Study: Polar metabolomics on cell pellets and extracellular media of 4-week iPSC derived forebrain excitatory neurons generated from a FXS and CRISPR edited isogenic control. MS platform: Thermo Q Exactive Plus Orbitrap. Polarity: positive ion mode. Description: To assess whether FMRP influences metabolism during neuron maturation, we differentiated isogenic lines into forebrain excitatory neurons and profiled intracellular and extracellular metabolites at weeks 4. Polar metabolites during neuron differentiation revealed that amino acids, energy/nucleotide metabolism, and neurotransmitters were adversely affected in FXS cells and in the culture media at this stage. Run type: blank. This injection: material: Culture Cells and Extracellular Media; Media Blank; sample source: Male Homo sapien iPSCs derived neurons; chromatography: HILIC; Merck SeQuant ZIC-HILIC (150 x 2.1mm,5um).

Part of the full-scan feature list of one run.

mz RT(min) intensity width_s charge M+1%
140.071 9.53 6.0e4 47 - -
173.092 9.53 5.3e4 10 - -
147.077 9.53 4.7e4 13 - -
158.078 9.53 4.6e4 11 - -
105.104 9.55 6.6e5 6 - -
471.013 9.55 1.7e5 26 - -
162.076 9.55 8.6e4 24 - -
121.076 9.55 7.9e4 17 - -
117.066 9.55 7.8e4 50 - -
164.070 9.55 4.8e4 11 - -
147.113 9.58 7.5e5 169 - -
158.096 9.58 3.9e5 179 - -
282.082 9.58 3.5e5 10 - -
165.051 9.58 1.6e5 33 - -
124.112 9.58 1.0e5 17 - -
274.023 9.58 1.0e5 23 - -
183.078 9.58 9.4e4 30 - -
138.055 9.58 6.7e4 59 - -
154.061 9.58 6.4e4 20 - -
453.343 9.58 6.3e4 62 - -
298.059 9.60 1.9e5 16 - -
553.002 9.60 1.2e5 9 - -
179.030 9.60 7.7e4 30 - -
180.113 9.60 6.6e4 7 - -
240.017 9.62 2.4e5 33 1 21
198.124 9.62 1.2e5 49 - -
124.076 9.62 9.5e4 21 - -
450.101 9.62 8.6e4 31 - -
202.108 9.62 8.3e4 34 - -
356.023 9.62 7.3e4 9 - -
154.123 9.62 6.7e4 6 - -
436.950 9.62 6.0e4 6 - -
104.100 9.65 7.4e5 6 - -
104.116 9.65 4.3e5 16 - -
358.972 9.65 3.0e5 9 - -
252.071 9.65 1.3e5 9 - -
157.083 9.65 1.0e5 9 - -
126.103 9.65 1.0e5 24 - -
186.961 9.65 9.9e4 39 - -
95.086 9.65 8.6e4 65 - -
201.160 9.65 6.5e4 57 - -
108.056 9.67 1.4e5 14 - -
94.046 9.67 9.1e4 77 - -
177.113 9.67 7.9e4 49 - -
169.134 9.67 7.8e4 69 - -
206.067 9.67 7.2e4 36 - -
137.082 9.70 2.6e5 147 - -
180.044 9.70 1.6e5 79 - -
182.085 9.70 1.2e5 14 - -
265.139 9.70 1.0e5 19 - -
82.014 9.70 1.0e5 19 - -
165.077 9.70 7.9e4 118 - -
174.113 9.72 8.7e4 11 - -
104.118 9.74 3.6e5 19 - -
160.097 9.74 9.8e4 56 - -
171.145 9.74 9.6e4 19 - -
117.066 9.74 8.8e4 46 - -
162.113 9.74 8.4e4 24 - -
239.128 9.74 7.6e4 49 - -
87.092 9.77 8.6e5 51 - -
139.018 9.77 8.0e5 39 - -
104.113 9.77 6.5e5 17 - -
164.093 9.77 1.3e5 9 - -
400.244 9.77 7.5e4 53 - -
184.133 9.77 5.9e4 19 - -
220.925 9.79 3.2e5 53 - -
200.041 9.79 2.1e5 47 - -
156.991 9.79 9.5e4 30 - -
132.077 9.79 7.8e4 34 - -
185.092 9.79 7.2e4 188 - -
186.124 9.79 6.4e4 22 - -
302.197 9.79 6.1e4 13 - -
154.990 9.81 8.0e4 10 - -
244.033 9.81 7.6e4 50 - -
234.185 9.81 7.5e4 87 - -
388.181 9.81 7.4e4 10 - -
237.164 9.81 6.1e4 22 - -
324.217 9.81 5.7e4 19 - -
184.108 9.81 5.1e4 11 - -
94.066 9.84 3.3e5 16 - -
183.975 9.84 2.3e5 52 - -
253.023 9.84 9.6e4 19 - -
142.098 9.84 6.6e4 153 - -
142.948 9.86 7.1e5 21 - -
145.051 9.86 4.0e5 26 - -
267.118 9.86 3.4e5 26 - -
268.111 9.86 3.3e5 30 - -
146.044 9.86 2.7e5 30 - -
113.030 9.86 1.0e5 30 - -
165.102 9.86 7.4e4 63 - -
181.031 9.86 6.2e4 40 - -
203.007 9.89 3.4e5 56 - -
193.109 9.89 7.6e4 87 - -
236.899 9.89 6.4e4 11 - -
187.144 9.89 6.4e4 56 - -
305.134 9.89 5.9e4 9 - -
180.113 9.89 5.9e4 14 - -
207.101 9.89 4.8e4 16 - -
199.176 9.89 4.1e4 13 - -
81.045 9.91 6.2e5 26 - -
163.098 9.91 3.9e5 33 - -
265.127 9.91 3.0e5 24 - -
122.067 9.91 1.1e5 14 - -
303.921 9.91 9.4e4 42 - -
122.076 9.91 9.1e4 7 - -
281.939 9.91 6.8e4 26 - -
265.068 9.91 5.7e4 7 - -
265.153 9.91 5.3e4 11 - -
167.107 9.91 5.3e4 11 - -
280.163 9.91 4.9e4 11 - -
220.119 9.91 4.6e4 16 - -
262.907 9.93 2.2e5 47 - -
300.892 9.93 1.0e5 43 - -
242.999 9.93 9.0e4 50 - -
228.196 9.93 8.9e4 22 - -
191.093 9.93 7.2e4 56 - -
278.881 9.93 6.5e4 13 - -
204.923 9.93 6.1e4 7 - -
322.966 9.93 5.4e4 27 - -
223.169 9.93 4.4e4 10 - -
139.098 9.96 5.3e5 30 - -
123.069 9.96 1.7e5 24 - -
218.984 9.96 1.5e5 47 - -
242.907 9.96 1.2e5 40 - -
239.932 9.96 7.0e4 36 - -
111.094 9.96 5.3e4 9 - -
202.922 9.96 5.1e4 9 - -
137.107 9.96 5.0e4 23 - -
133.076 9.96 4.8e4 33 - -
309.166 9.98 5.6e5 13 1 13
331.148 9.98 1.9e5 10 - -
291.155 9.98 1.6e5 11 - -
168.113 9.98 7.8e4 71 - -
74.094 9.98 5.7e4 19 - -
205.109 9.98 4.9e4 11 - -
343.089 9.98 4.3e4 11 - -
286.958 9.98 4.0e4 36 - -
351.151 10.01 1.6e5 10 - -
217.950 10.01 1.3e5 45 - -
126.037 10.01 6.7e4 24 - -
202.108 10.01 6.6e4 162 - -
280.984 10.01 6.1e4 50 - -
181.108 10.01 5.8e4 135 - -
221.074 10.01 5.6e4 58 - -
226.904 10.01 5.2e4 40 - -
261.952 10.01 4.7e4 35 - -
97.077 10.03 8.2e5 39 - -
96.081 10.03 7.2e5 39 - -
186.912 10.03 1.3e5 47 - -
222.921 10.03 1.2e5 46 - -
265.139 10.03 1.2e5 22 - -
120.102 10.03 9.9e4 39 - -
284.889 10.03 7.0e4 39 - -
476.199 10.03 5.8e4 14 - -
112.040 10.03 5.6e4 37 - -
161.092 10.03 5.5e4 49 - -
161.082 10.03 5.4e4 32 - -
429.279 10.03 4.1e4 11 - -
185.165 10.03 3.8e4 10 - -
139.123 10.05 8.1e5 26 - -
180.904 10.05 1.3e5 53 - -
164.082 10.05 9.2e4 20 - -
153.066 10.05 6.6e4 66 - -
191.179 10.05 4.2e4 17 - -
111.068 10.05 3.8e4 10 - -
113.035 10.05 3.6e4 6 - -
239.106 10.08 1.3e5 9 - -
340.884 10.08 1.1e5 34 - -
354.036 10.08 6.4e4 27 - -
244.903 10.08 5.4e4 37 - -
136.112 10.08 5.0e4 9 - -
309.227 10.08 4.3e4 22 - -
112.060 10.08 4.3e4 6 - -
127.062 10.08 3.7e4 19 - -
195.138 10.08 3.2e4 16 - -
187.108 10.10 7.3e4 100 - -
142.061 10.10 6.7e4 30 - -
106.053 10.10 6.4e4 23 - -
177.113 10.10 5.7e4 19 - -
164.107 10.10 5.6e4 98 - -
148.116 10.10 5.5e4 22 - -
188.093 10.10 5.0e4 20 - -
105.074 10.10 4.1e4 12 - -
141.085 10.13 5.4e4 20 - -
192.138 10.13 4.6e4 26 - -
215.158 10.13 4.4e4 19 - -
130.050 10.13 4.2e4 12 - -
218.113 10.13 4.0e4 9 - -
164.930 10.15 4.7e5 52 - -
223.955 10.15 1.8e5 53 - -
101.035 10.15 7.0e4 84 - -
74.095 10.15 6.5e4 23 - -
130.098 10.15 5.0e4 22 - -
139.018 10.17 7.0e5 6 - -
449.077 10.17 7.7e4 10 - -
208.170 10.17 4.4e4 20 - -
201.984 10.20 6.8e4 9 - -
91.095 10.20 5.3e4 29 - -
280.162 10.20 4.8e4 12 - -
193.123 10.20 3.8e4 14 - -
115.070 10.20 3.2e4 9 - -
144.928 10.22 2.0e5 55 - -
427.095 10.22 1.6e5 12 - -
176.093 10.22 4.7e4 16 - -
78.956 10.22 4.4e4 20 - -
442.147 10.25 8.9e5 13 1 19
201.973 10.25 2.0e5 52 - -
134.118 10.25 1.5e5 33 - -
486.111 10.25 7.7e4 10 - -
288.979 10.25 4.8e4 17 - -
301.932 10.25 3.5e4 9 - -
464.129 10.27 4.0e5 12 1 22
295.094 10.27 3.4e5 12 1 13
487.205 10.27 1.2e5 12 - -
129.139 10.27 8.6e4 49 - -
156.071 10.27 8.3e4 10 - -
194.033 10.27 4.8e4 14 - -
236.899 10.27 4.8e4 7 - -
171.077 10.27 3.4e4 7 - -
207.101 10.29 5.1e4 10 - -
204.923 10.29 5.0e4 23 - -
128.954 10.32 8.3e5 58 - -
120.973 10.32 1.2e5 52 - -
313.104 10.32 6.3e4 12 - -
202.922 10.32 5.0e4 27 - -
96.056 10.34 7.9e4 43 - -
205.004 10.34 7.3e4 26 - -
163.033 10.34 6.8e4 38 - -
151.035 10.34 5.4e4 35 - -
206.190 10.34 4.8e4 35 - -
150.078 10.34 4.3e4 36 - -
141.077 10.37 4.7e4 27 - -
185.184 10.37 4.5e4 67 - -
234.918 10.37 4.5e4 33 - -
162.103 10.37 4.0e4 13 - -
97.076 10.39 6.8e5 195 - -
186.944 10.39 1.2e5 46 - -
144.077 10.39 7.5e4 68 - -
150.066 10.39 6.9e4 61 - -
237.196 10.39 6.4e4 182 - -
135.067 10.39 5.6e4 9 - -
177.113 10.39 5.5e4 39 - -
117.139 10.39 5.2e4 17 - -
226.937 10.39 5.1e4 26 - -
114.105 10.39 4.8e4 25 - -
128.090 10.39 4.7e4 36 - -
203.184 10.39 4.5e4 9 - -
213.094 10.39 4.4e4 12 - -
232.170 10.39 4.2e4 12 - -
162.929 10.39 4.2e4 9 - -
178.159 10.39 4.0e4 30 - -
91.095 10.41 6.0e4 117 - -
168.946 10.41 5.8e4 27 - -
110.097 10.41 4.8e4 84 - -
122.007 10.44 1.5e5 58 - -
345.127 10.44 1.4e5 16 - -
197.009 10.44 5.3e4 50 - -
150.091 10.44 4.9e4 19 - -
223.169 10.44 4.4e4 7 - -
205.086 10.44 3.7e4 14 - -
323.145 10.46 4.5e5 16 - -
156.071 10.46 8.0e4 7 - -
209.154 10.46 4.3e4 25 - -
367.108 10.49 5.9e4 9 - -
145.934 10.49 3.5e4 6 - -
708.510 10.51 6.7e4 117 - -
136.112 10.51 4.8e4 20 - -
172.112 10.51 4.6e4 36 - -
157.989 10.51 4.3e4 7 - -
145.170 10.51 3.8e4 9 - -
316.943 10.53 7.0e4 14 - -
280.162 10.53 5.4e4 9 - -
181.122 10.53 4.0e4 7 - -
204.088 10.53 3.8e4 13 - -
300.969 10.56 5.3e5 12 - -
322.951 10.56 1.0e5 12 - -
341.983 10.56 9.0e4 12 - -
378.947 10.56 7.1e4 9 - -
186.149 10.56 6.0e4 156 - -
237.164 10.56 5.4e4 119 - -
420.929 10.56 4.7e4 9 - -
191.179 10.56 4.6e4 27 - -
105.034 10.56 4.5e4 12 - -
216.123 10.56 4.4e4 13 - -
203.150 10.56 4.1e4 6 - -
278.987 10.58 4.7e5 17 - -
257.006 10.58 3.3e5 20 - -
309.165 10.58 1.3e5 9 - -
356.965 10.58 6.4e4 12 - -
324.148 10.58 6.2e4 14 - -
254.175 10.58 4.9e4 42 - -
173.092 10.58 4.5e4 36 - -
212.164 10.58 3.7e4 14 - -
184.097 10.58 3.0e4 10 - -
320.001 10.61 1.0e5 13 - -
200.128 10.61 5.5e4 64 - -
176.092 10.61 5.2e4 27 - -
198.149 10.61 4.6e4 7 - -
182.118 10.61 3.4e4 13 - -
180.894 10.63 6.4e4 7 - -
274.032 10.63 6.3e4 16 - -
105.070 10.63 5.3e4 39 - -
195.088 10.63 5.2e4 27 - -
128.090 10.63 5.2e4 43 - -
149.096 10.63 4.9e4 25 - -
234.149 10.63 4.3e4 30 - -
173.165 10.63 4.2e4 16 - -
153.091 10.63 4.0e4 14 - -
294.961 10.63 3.6e4 9 - -
164.921 10.65 3.3e5 9 - -
224.979 10.65 1.8e5 7 - -
420.918 10.65 1.1e5 10 - -
398.936 10.65 9.9e4 13 - -
223.945 10.65 8.0e4 6 - -
302.063 10.65 6.8e4 16 - -
207.101 10.65 5.1e4 13 - -
188.092 10.65 4.8e4 17 - -
113.060 10.65 3.8e4 23 - -
189.123 10.65 3.7e4 14 - -
224.111 10.68 2.3e5 27 - -
202.997 10.68 2.0e5 23 - -
260.001 10.68 1.1e5 23 - -
388.181 10.68 9.5e4 12 - -
212.105 10.68 6.6e4 17 - -
159.076 10.68 6.5e4 79 - -
429.278 10.68 4.6e4 9 - -
166.015 10.70 3.0e5 20 - -
278.862 10.70 1.0e5 22 - -
137.065 10.70 6.4e4 146 - -
155.093 10.70 4.2e4 22 - -
182.081 10.70 3.5e4 14 - -
144.081 10.70 3.4e4 12 - -
212.085 10.73 8.7e4 27 - -
292.942 10.73 7.7e4 14 - -
142.061 10.73 5.1e4 20 - -
238.180 10.73 4.9e4 14 - -
241.180 10.73 4.6e4 10 - -
168.065 10.73 4.1e4 9 - -
309.040 10.75 1.4e5 19 - -
276.964 10.75 1.1e5 16 - -
214.099 10.75 1.0e5 23 - -
119.086 10.75 9.1e4 99 - -
252.977 10.75 8.3e4 12 - -
465.926 10.75 7.9e4 10 - -
121.084 10.75 6.2e4 22 - -
258.243 10.75 3.9e4 13 - -
311.269 10.75 3.4e4 13 - -
133.028 10.77 1.4e5 10 - -
248.022 10.77 1.2e5 7 - -
391.958 10.77 8.9e4 13 - -
396.913 10.77 7.8e4 14 - -
124.039 10.77 6.2e4 149 - -
112.040 10.77 5.3e4 26 - -
243.992 10.77 4.9e4 10 - -
171.076 10.77 3.7e4 16 - -
160.116 10.77 3.6e4 17 - -
180.113 10.77 2.9e4 9 - -
144.982 10.80 6.0e5 139 - -
164.128 10.80 5.2e5 19 1 8
470.881 10.80 7.3e4 12 - -
168.069 10.80 4.7e4 20 - -
470.143 10.80 4.4e4 14 - -
280.162 10.80 4.2e4 16 - -
230.995 10.80 4.2e4 7 - -
220.206 10.80 3.5e4 17 - -
498.912 10.80 3.4e4 9 - -
139.123 10.82 8.8e5 49 - -
212.106 10.82 7.0e4 19 - -
106.053 10.82 6.0e4 20 - -
475.836 10.82 4.3e4 12 - -
115.076 10.82 4.2e4 17 - -
192.102 10.82 3.6e4 22 - -
137.983 10.85 2.0e5 14 - -
189.090 10.85 1.9e5 16 - -
428.989 10.85 8.7e4 17 - -
220.916 10.85 6.8e4 14 - -
213.094 10.85 6.6e4 26 - -
313.176 10.85 5.2e4 17 - -
141.077 10.85 4.4e4 17 - -
548.938 10.85 4.4e4 7 - -
424.945 10.85 4.1e4 13 - -
215.094 10.85 3.9e4 20 - -
195.138 10.85 3.9e4 12 - -
258.110 10.85 3.8e4 14 - -
97.065 10.85 3.7e4 12 - -
142.939 10.87 5.5e5 25 - -
183.965 10.87 3.1e5 26 - -
382.837 10.87 1.0e5 19 - -
218.975 10.87 7.1e4 20 - -
401.869 10.87 7.0e4 14 - -
301.938 10.87 6.7e4 14 - -
257.932 10.87 5.5e4 14 - -
214.217 10.87 5.1e4 9 - -
181.988 10.87 3.9e4 17 - -
228.123 10.87 3.6e4 25 - -
285.964 10.89 2.6e5 20 - -
405.913 10.89 1.2e5 20 - -
525.862 10.89 5.0e4 7 - -
281.920 10.89 4.8e4 17 - -
174.149 10.89 4.2e4 13 - -
